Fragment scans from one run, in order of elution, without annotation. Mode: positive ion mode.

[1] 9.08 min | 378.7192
# Vs, above 50% of base peak
361.1581
# S, 15-50%
275.0708 / 293.1250 / 333.2027 / 362.2187
# M, 4-15%
201.1193 / 265.0959 / 287.1547 / 294.1108 / 305.1541 / 319.1445 / 331.1677 / 334.2275 / 335.2141 / 337.1845 / 343.2058 / 344.1272 / 359.2148

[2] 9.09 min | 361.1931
# Vs, above 50% of base peak
275.0865
# S, 15-50%
201.1005 / 276.0659 / 333.2171 / 343.1604
# M, 4-15%
173.1280 / 239.1116 / 247.0625 / 253.0851 / 287.1183 / 299.1068 / 303.1932 / 315.1792 / 317.1002 / 319.1863 / 334.1912 / 341.1812 / 344.1965

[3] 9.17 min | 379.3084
# Vs, above 50% of base peak
337.1767 / 361.1691
# S, 15-50%
275.1269 / 293.1149 / 333.1927 / 338.1893 / 362.1316
# M, 4-15%
247.1300 / 251.1270 / 257.1030 / 287.1341 / 294.1401 / 305.1556 / 315.2158 / 319.1520 / 331.1721 / 343.1817 / 359.1517

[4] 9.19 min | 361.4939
# Vs, above 50% of base peak
275.1240
# S, 15-50%
276.1253 / 333.1463 / 343.1553
# M, 4-15%
201.0981 / 241.0795 / 247.1087 / 253.1502 / 260.0822 / 287.1573 / 301.1628 / 304.1714 / 305.0656 / 315.1777 / 317.1022 / 319.1211 / 334.1643 / 344.1903

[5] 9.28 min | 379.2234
# Vs, above 50% of base peak
361.1721
# S, 15-50%
275.1175 / 293.1206 / 331.1852 / 333.1683 / 359.1819 / 362.1576
# M, 4-15%
227.1091 / 239.0867 / 287.1428 / 294.1293 / 305.1407 / 317.2022 / 319.1819 / 335.1668 / 337.1647 / 343.1600 / 360.1076

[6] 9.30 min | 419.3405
# Vs, above 50% of base peak
375.1961
# S, 15-50%
268.1224 / 269.0833 / 376.1845
# M, 4-15%
184.0589 / 211.0969 / 267.0688 / 361.1208 / 373.1619 / 374.1448 / 401.2023
# W, below 4%
197.1249 / 212.0468 / 382.0461 / 399.2736 / 400.1934 / 402.9911 / 403.2061

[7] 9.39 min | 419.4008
# Vs, above 50% of base peak
184.0299 / 268.0674 / 269.0797 / 375.1855
# S, 15-50%
197.0694 / 211.0753 / 267.0669
# M, 4-15%
197.9616 / 270.1895 / 361.0887 / 376.1992
# W, below 4%
184.9885 / 230.9193 / 248.9942 / 271.1207 / 377.1105 / 395.8655 / 401.1475

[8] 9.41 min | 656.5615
# Vs, above 50% of base peak
331.1847 / 377.1655
# S, 15-50%
275.0891 / 303.1909 / 313.1605 / 341.1384 / 359.1353 / 378.2318 / 379.1218 / 638.2803
# M, 4-15%
259.0852 / 298.1102 / 299.1208 / 319.1310 / 320.0833 / 334.1934 / 349.1482 / 639.1399

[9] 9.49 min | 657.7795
# Vs, above 50% of base peak
414.1198
# S, 15-50%
245.0822 / 264.1034 / 377.2209 / 379.1608 / 415.1335 / 600.2264
# M, 4-15%
218.0088 / 227.2326 / 263.1024 / 276.0457 / 316.1583 / 319.2333 / 337.2146 / 361.1024 / 380.1082 / 582.1851 / 640.2297

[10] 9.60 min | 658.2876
# Vs, above 50% of base peak
379.1776 / 414.0734
# S, 15-50%
275.0991 / 331.1620 / 333.1992 / 341.1254 / 351.1904 / 377.1749 / 378.1471 / 380.1315 / 415.0515 / 638.1959 / 639.3173 / 640.2059 / 641.2443
# M, 4-15%
245.1051 / 262.1248 / 319.2006

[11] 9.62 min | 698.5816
# Vs, above 50% of base peak
586.3497
# S, 15-50%
587.3419
# M, 4-15%
417.2136 / 419.1970 / 441.1097 / 452.1429 / 584.3752 / 585.3622 / 678.3622 / 679.3180
# W, below 4%
269.0808 / 302.0740 / 330.1402 / 421.2450 / 442.1052 / 453.0756 / 454.1155 / 588.3380

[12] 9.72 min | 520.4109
# Vs, above 50% of base peak
184.0306 / 502.2730
# S, 15-50%
503.2816
# M, 4-15%
185.0038
# W, below 4%
186.0649 / 423.0530 / 440.1010 / 444.2591 / 458.2970 / 463.0846 / 473.2454 / 476.1427 / 477.3105 / 490.9709 / 500.4378 / 501.1001 / 501.3187 / 504.3244

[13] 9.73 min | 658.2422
# Vs, above 50% of base peak
377.1804
# S, 15-50%
331.2335 / 341.1684 / 359.1295 / 378.1551 / 379.1831 / 414.1089 / 415.1270 / 638.1714 / 639.2002
# M, 4-15%
275.1085 / 319.1528 / 332.1856 / 333.2607 / 351.1819 / 380.1814 / 620.1992 / 640.1476

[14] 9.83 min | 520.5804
# Vs, above 50% of base peak
502.2981
# S, 15-50%
184.0394 / 503.2583
# M, 4-15%
504.2474
# W, below 4%
184.9588 / 431.1780 / 434.1156 / 444.2098

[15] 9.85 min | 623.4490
# Vs, above 50% of base peak
621.3396
# S, 15-50%
349.1226 / 419.1490 / 469.1023 / 559.2432 / 591.3062
# M, 4-15%
299.0928 / 358.0421 / 359.0637 / 360.1268 / 423.1355 / 551.1126 / 569.2122 / 573.2906 / 604.1838 / 605.2496 / 606.2922 / 607.2426

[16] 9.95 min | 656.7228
# Vs, above 50% of base peak
331.1625 / 377.1366
# S, 15-50%
259.1278 / 313.2386 / 332.1403 / 341.1158 / 359.1756 / 378.1670 / 638.1929
# M, 4-15%
261.1317 / 275.1459 / 276.1811 / 314.1714 / 317.1058 / 319.0920 / 333.1738 / 342.1494 / 349.1251

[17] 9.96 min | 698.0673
# Vs, above 50% of base peak
400.1881 / 648.2017 / 678.2449
# S, 15-50%
305.0979 / 381.1161 / 401.1469 / 402.1346 / 417.1945 / 419.1814 / 423.1830 / 441.0854 / 584.2666 / 604.2373 / 649.1996 / 650.1833 / 651.2293 / 680.2770 / 681.1967

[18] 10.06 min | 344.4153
# Vs, above 50% of base peak
120.1132 / 300.3677
# M, 4-15%
101.9017 / 118.1154 / 186.1329 / 229.0742 / 240.2930 / 244.8811 / 245.0886 / 268.2825 / 282.3546 / 283.2407 / 285.0844 / 288.1158 / 299.9902 / 301.0403 / 325.2373 / 326.2421

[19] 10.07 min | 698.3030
# Vs, above 50% of base peak
402.1509
# S, 15-50%
400.1090 / 419.1973 / 648.1275 / 650.2602 / 680.1519
# M, 4-15%
267.0438 / 267.9786 / 269.1916 / 401.0163 / 403.1848 / 405.1313 / 406.1178 / 452.0694 / 454.1608 / 651.2299 / 679.2130 / 680.3052

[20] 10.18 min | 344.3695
# Vs, above 50% of base peak
186.2415
# S, 15-50%
120.0729 / 187.2099 / 215.1698 / 300.2434 / 307.2423 / 325.1505 / 342.3639
# M, 4-15%
102.1362 / 202.0821 / 216.1758 / 227.1336 / 228.1477 / 229.1480 / 240.1932 / 297.2490 / 298.2615 / 308.2292

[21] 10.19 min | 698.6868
# Vs, above 50% of base peak
402.1725 / 419.2055 / 650.1985 / 678.3677 / 679.3555 / 680.3485 / 681.3631
# S, 15-50%
266.9999 / 299.0613 / 331.1636 / 359.2067 / 403.1888 / 405.2004 / 423.1967 / 606.1467 / 618.2513 / 619.3845 / 649.2066

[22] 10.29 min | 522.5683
# Vs, above 50% of base peak
184.0638 / 504.3326
# S, 15-50%
505.2979
# M, 4-15%
185.0886
# W, below 4%
506.2771

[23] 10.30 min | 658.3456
# Vs, above 50% of base peak
379.1632 / 414.1143
# S, 15-50%
245.0938 / 261.2055 / 319.1655 / 377.1117 / 378.2203 / 415.0941 / 640.3531 / 641.3138
# M, 4-15%
280.1046 / 293.1267 / 333.2127 / 361.1127 / 413.6799 / 600.2877 / 638.2755 / 639.1627

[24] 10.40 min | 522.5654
# Vs, above 50% of base peak
184.0371 / 504.3115
# S, 15-50%
505.2910
# M, 4-15%
185.0243 / 441.1560 / 503.3359 / 504.9778 / 506.3096
# W, below 4%
315.1684 / 351.0200 / 368.1316 / 395.2308 / 397.0831 / 411.2107 / 422.9185 / 450.9782 / 479.9302 / 489.3185

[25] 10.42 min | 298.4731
# Vs, above 50% of base peak
169.0853 / 263.1852 / 278.0737 / 281.1089
# S, 15-50%
127.0928 / 129.0230 / 192.9595 / 211.2032 / 213.1024 / 218.9495 / 240.1204 / 241.0846 / 244.8989 / 255.2133 / 268.2663 / 279.0829 / 279.2315 / 280.0983

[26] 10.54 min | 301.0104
# Vs, above 50% of base peak
282.2388
# S, 15-50%
193.0314 / 257.0531 / 270.2571 / 275.7192 / 281.0862
# M, 4-15%
137.0875 / 159.1716 / 199.8792 / 213.0484 / 225.0657 / 225.2096 / 225.9594 / 227.1539 / 253.2245 / 271.1813 / 283.1703 / 285.0709

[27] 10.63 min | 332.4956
# Vs, above 50% of base peak
240.2469
# M, 4-15%
241.2380 / 271.1591 / 313.2802 / 314.2020 / 315.2003
# W, below 4%
105.0787 / 198.9592 / 215.2629 / 219.2288 / 243.1597 / 255.2281 / 259.1212 / 261.1787 / 275.1021 / 296.3204 / 303.1595 / 312.2680

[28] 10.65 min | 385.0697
# Vs, above 50% of base peak
365.1823 / 367.2256
# S, 15-50%
171.0874 / 215.1761 / 227.1538 / 231.1584 / 243.1375 / 267.2054 / 295.1358 / 305.1779 / 323.2055 / 339.2313 / 366.2078
# M, 4-15%
187.1725 / 225.1099 / 315.1448 / 347.2004 / 349.2153

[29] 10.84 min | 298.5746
# Vs, above 50% of base peak
263.2256 / 279.1790
# S, 15-50%
135.0849 / 209.0912 / 223.1469 / 227.0218 / 229.0224 / 237.1155 / 241.1927 / 251.0844 / 278.2407 / 278.8663 / 281.0976
# M, 4-15%
157.0220 / 184.1156 / 210.0843 / 233.1154 / 270.9592

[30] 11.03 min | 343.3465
# Vs, above 50% of base peak
325.1725
# S, 15-50%
173.1698 / 201.1429 / 203.1430 / 215.1211 / 219.0878 / 221.0497 / 227.1688 / 229.0811 / 235.1027 / 247.1067 / 255.0755 / 269.2066 / 273.1621 / 287.1283 / 297.1410 / 307.2677 / 323.2761

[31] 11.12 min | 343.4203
# Vs, above 50% of base peak
215.1470 / 325.2189
# S, 15-50%
145.0870 / 173.1533 / 187.1703 / 203.0609 / 227.1996 / 229.1069 / 245.0446 / 247.1200 / 255.1275 / 265.1864 / 269.1694 / 273.0420 / 287.1114 / 297.2264 / 307.2549 / 326.2074

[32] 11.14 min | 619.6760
# Vs, above 50% of base peak
499.3255
# S, 15-50%
500.3182
# M, 4-15%
501.3646 / 539.3383
# W, below 4%
239.0459 / 265.0685 / 455.3522 / 540.3453

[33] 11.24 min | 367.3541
# Vs, above 50% of base peak
268.1632 / 321.2249 / 349.1856
# S, 15-50%
161.1766 / 211.1641 / 213.1539 / 215.1936 / 225.1466 / 227.1099 / 253.1608 / 265.1724 / 267.1950 / 269.1506 / 307.2030 / 311.1028 / 322.2160 / 331.2820 / 350.1898

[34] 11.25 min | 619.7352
# Vs, above 50% of base peak
499.3192
# S, 15-50%
500.3214
# M, 4-15%
323.2338 / 341.2699 / 456.4575 / 501.2401 / 539.3130 / 561.1731 / 585.3198 / 601.2407 / 603.3402
# W, below 4%
264.1703 / 517.2257 / 560.1764 / 575.3463 / 575.5575 / 584.2187 / 602.2743

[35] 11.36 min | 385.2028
# Vs, above 50% of base peak
365.1908 / 367.1611
# S, 15-50%
231.0970 / 366.1339
# M, 4-15%
135.0708 / 201.0784 / 213.1287 / 272.0893 / 297.0851 / 319.1486 / 321.2507 / 337.0247 / 337.2836 / 339.2103 / 340.1755 / 347.1595 / 349.2445 / 356.0609

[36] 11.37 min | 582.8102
# Vs, above 50% of base peak
546.4508
# S, 15-50%
547.4558 / 564.4160 / 565.4580
# M, 4-15%
548.4820
# W, below 4%
536.4503 / 554.4777 / 555.4276 / 564.7423 / 565.6058 / 566.2773 / 566.4634

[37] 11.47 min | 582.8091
# Vs, above 50% of base peak
546.4662 / 564.4135
# S, 15-50%
547.4804
# M, 4-15%
210.0597 / 483.2558 / 548.4651 / 562.4105 / 563.4556 / 564.9065 / 565.4118 / 571.8075 / 574.2814
# W, below 4%
232.0761 / 301.1998 / 470.2728 / 472.3163 / 535.1152 / 572.2548

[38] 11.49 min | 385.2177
# Vs, above 50% of base peak
365.2040 / 367.2020
# S, 15-50%
159.1787 / 207.0828 / 231.0815 / 241.0754 / 253.1131 / 271.2371 / 287.1161 / 324.2925 / 327.1115 / 337.2556 / 338.1605 / 339.1443 / 341.1632 / 366.1708 / 368.2246
# M, 4-15%
347.2583

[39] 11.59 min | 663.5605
# Vs, above 50% of base peak
336.1562 / 549.2528
# S, 15-50%
449.2054 / 550.3292
# M, 4-15%
218.0144 / 337.1187 / 354.1579 / 450.2004 / 481.1848 / 543.3813 / 544.3068 / 551.3105 / 644.3568
# W, below 4%
419.2364 / 467.2690 / 535.2351 / 603.4691 / 646.2469

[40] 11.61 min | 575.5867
# Vs, above 50% of base peak
393.1602 / 541.2639 / 556.3314 / 558.3235
# S, 15-50%
229.1330 / 276.0528 / 429.8029 / 444.2867 / 455.4136 / 463.2217 / 496.4171 / 497.2214 / 516.2391 / 530.3630 / 531.3629 / 542.2338 / 557.0688 / 557.2605

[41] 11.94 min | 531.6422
# Vs, above 50% of base peak
487.4251
# S, 15-50%
261.2093 / 274.1467 / 303.0532 / 349.2405 / 443.1783 / 470.2409 / 486.9903 / 511.4282 / 512.3676
# M, 4-15%
305.0844 / 350.9593 / 420.0240 / 426.3963 / 452.9589 / 485.3971
# W, below 4%
471.2985

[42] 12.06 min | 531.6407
# Vs, above 50% of base peak
420.2909 / 512.1901
# S, 15-50%
349.0836 / 402.3833 / 418.2434 / 421.1996 / 469.2315 / 511.2334 / 513.3595 / 522.7142
# M, 4-15%
253.2130 / 428.1784 / 453.1700 / 466.3947 / 480.1159 / 503.1489 / 514.3108 / 522.5224

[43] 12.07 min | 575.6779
# Vs, above 50% of base peak
556.3344 / 558.3033
# S, 15-50%
260.0418 / 332.0990 / 335.9952 / 399.3142 / 413.3577 / 414.3380 / 419.1229 / 455.2016 / 495.3065 / 530.1892 / 540.2338 / 541.0844 / 555.3685 / 557.2076 / 565.7076 / 573.2539

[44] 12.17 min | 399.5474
# Vs, above 50% of base peak
367.2473 / 381.1938
# S, 15-50%
215.1632 / 217.1526 / 245.2330 / 271.2598 / 299.1567 / 308.1283 / 311.2317 / 317.2776 / 337.1046 / 357.1536 / 371.1469 / 378.1668 / 380.2312 / 382.2671
# M, 4-15%
240.1330 / 339.3217

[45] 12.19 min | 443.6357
# Vs, above 50% of base peak
423.2433 / 424.2791 / 425.2761
# S, 15-50%
186.2309 / 225.0778 / 261.0512 / 280.1353 / 281.0840 / 301.1245 / 311.3615 / 324.2141 / 383.2687 / 397.3183 / 407.2652 / 409.2727 / 410.3149 / 426.2390 / 427.3262

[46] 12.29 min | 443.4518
# Vs, above 50% of base peak
186.1824 / 310.0926 / 424.2816 / 425.2917 / 426.2503
# S, 15-50%
300.2136 / 319.0927 / 343.2028 / 369.1507 / 382.2817 / 383.1480 / 407.1748
# M, 4-15%
201.0848 / 312.3231 / 317.1523 / 368.2097 / 408.0854 / 414.2418

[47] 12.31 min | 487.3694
# Vs, above 50% of base peak
305.1758 / 467.4140 / 468.3397 / 469.2702 / 470.2634
# S, 15-50%
243.0549 / 338.1359 / 345.0337 / 359.2509 / 386.2422 / 426.2445 / 426.4337 / 427.4270 / 429.2154 / 439.2535 / 441.2279 / 442.3085 / 471.2600

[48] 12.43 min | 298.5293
# Vs, above 50% of base peak
279.1371
# S, 15-50%
111.0533 / 185.8968 / 200.8650 / 209.2088 / 256.0540 / 257.1157 / 279.8979
# M, 4-15%
147.0179 / 187.1466 / 195.0219 / 200.1156 / 214.0534 / 237.0843 / 239.2091 / 261.0531 / 261.8969 / 281.0532

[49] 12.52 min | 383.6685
# Vs, above 50% of base peak
179.0432 / 203.1429 / 229.1426 / 275.1122
# S, 15-50%
155.0767 / 159.0779 / 173.0449 / 181.0816 / 187.1913 / 217.1243 / 219.1566 / 227.1257 / 255.0590 / 261.1432 / 273.0895 / 276.1599 / 337.1577 / 365.1752

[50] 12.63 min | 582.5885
# Vs, above 50% of base peak
302.1040
# S, 15-50%
213.9689 / 227.0364 / 227.9762 / 284.0241 / 303.0250 / 564.3497
# M, 4-15%
270.9933 / 281.2410 / 461.1839 / 467.3141 / 508.7101 / 523.2596 / 535.3541 / 546.3665 / 563.2866 / 565.5326 / 566.4352

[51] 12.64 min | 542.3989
# Vs, above 50% of base peak
161.0768 / 248.0064 / 263.1976
# S, 15-50%
178.0898 / 208.0431 / 245.1923 / 249.0164
# M, 4-15%
175.1476 / 179.0385 / 202.1104 / 220.0583 / 230.0678 / 246.0597 / 262.0845 / 492.2639 / 510.2708 / 523.3776 / 524.2904

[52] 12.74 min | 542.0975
# Vs, above 50% of base peak
248.0034 / 261.1657
# S, 15-50%
161.0554 / 173.1102 / 177.9969 / 243.2251 / 262.1967 / 263.2188
# M, 4-15%
187.0720 / 189.0844 / 208.1006 / 230.9953 / 246.0697 / 280.0461 / 282.0829 / 465.3322 / 496.2975 / 522.2000

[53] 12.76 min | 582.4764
# Vs, above 50% of base peak
302.0712 / 371.1833 / 564.4407 / 566.3928
# S, 15-50%
177.0547 / 221.0985 / 238.9910 / 265.1227 / 271.0826 / 283.1996 / 327.1716 / 536.8973 / 537.3019 / 548.2454 / 548.5006 / 562.2830 / 563.2526 / 565.3842

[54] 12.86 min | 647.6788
# Vs, above 50% of base peak
368.3249 / 369.3420 / 386.3286 / 628.2972
# S, 15-50%
302.6689 / 387.2701 / 388.1261 / 437.2948 / 506.1956 / 547.1975 / 602.3856 / 603.3958 / 604.4314 / 615.2683 / 617.2357 / 627.4523 / 629.3456 / 631.2194

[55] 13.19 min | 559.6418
# Vs, above 50% of base peak
439.2851
# S, 15-50%
440.2505 / 479.2162 / 515.3329
# M, 4-15%
227.9282 / 237.0614 / 238.9904 / 245.9908 / 266.0849 / 302.1198 / 331.2083 / 391.1587 / 413.1790 / 414.2094 / 440.4038 / 455.3972 / 480.2370 / 530.1159

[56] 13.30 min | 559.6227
# Vs, above 50% of base peak
439.3344
# S, 15-50%
440.3870 / 479.3706
# M, 4-15%
302.1010 / 303.0651 / 349.1284 / 395.2117 / 440.2110 / 455.3406 / 471.1943 / 480.3584 / 512.3111 / 540.3365 / 542.4284
# W, below 4%
280.1157 / 391.2276 / 478.2406 / 481.3958

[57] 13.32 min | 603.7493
# Vs, above 50% of base peak
483.3525
# S, 15-50%
484.3326 / 523.3007
# M, 4-15%
524.3966
# W, below 4%
239.0216 / 265.0333 / 485.3661 / 499.3735

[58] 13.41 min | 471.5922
# Vs, above 50% of base peak
208.0953
# S, 15-50%
200.0532 / 260.9906 / 305.2047 / 351.1412 / 353.1871 / 383.3160 / 402.2338 / 413.1068 / 415.2407 / 419.3656 / 425.2535 / 427.3030 / 430.2720 / 451.2716 / 452.2626 / 455.1983 / 463.5217

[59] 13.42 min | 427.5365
# Vs, above 50% of base peak
258.1780 / 408.2853 / 409.1861
# S, 15-50%
270.3290 / 271.1380 / 273.1497 / 283.1485 / 285.1411 / 299.1394 / 309.1531 / 310.2479 / 324.3399 / 335.1782 / 381.1513 / 383.3660 / 392.2433 / 407.2811 / 410.3779

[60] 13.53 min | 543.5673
# Vs, above 50% of base peak
248.0289
# S, 15-50%
161.0625 / 245.2003 / 263.1988 / 265.1783 / 524.3221 / 527.1768
# M, 4-15%
159.9880 / 177.9657 / 189.1221 / 208.0874 / 230.0538 / 230.9697 / 262.1114 / 492.2186 / 512.3153 / 525.3530 / 526.2255

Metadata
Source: Fungi
Mass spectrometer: amaZon X
Preparation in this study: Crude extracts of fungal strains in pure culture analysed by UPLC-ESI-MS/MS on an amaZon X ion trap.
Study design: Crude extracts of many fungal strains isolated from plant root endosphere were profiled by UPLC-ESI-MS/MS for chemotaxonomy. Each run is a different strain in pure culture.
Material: crude extract of pure fungal culture
Setting: root endosphere isolate
Method: UPLC-ESI-MS/MS, amaZon X
Data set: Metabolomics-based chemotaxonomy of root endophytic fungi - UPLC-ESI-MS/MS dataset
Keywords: Endophytes, Fungi
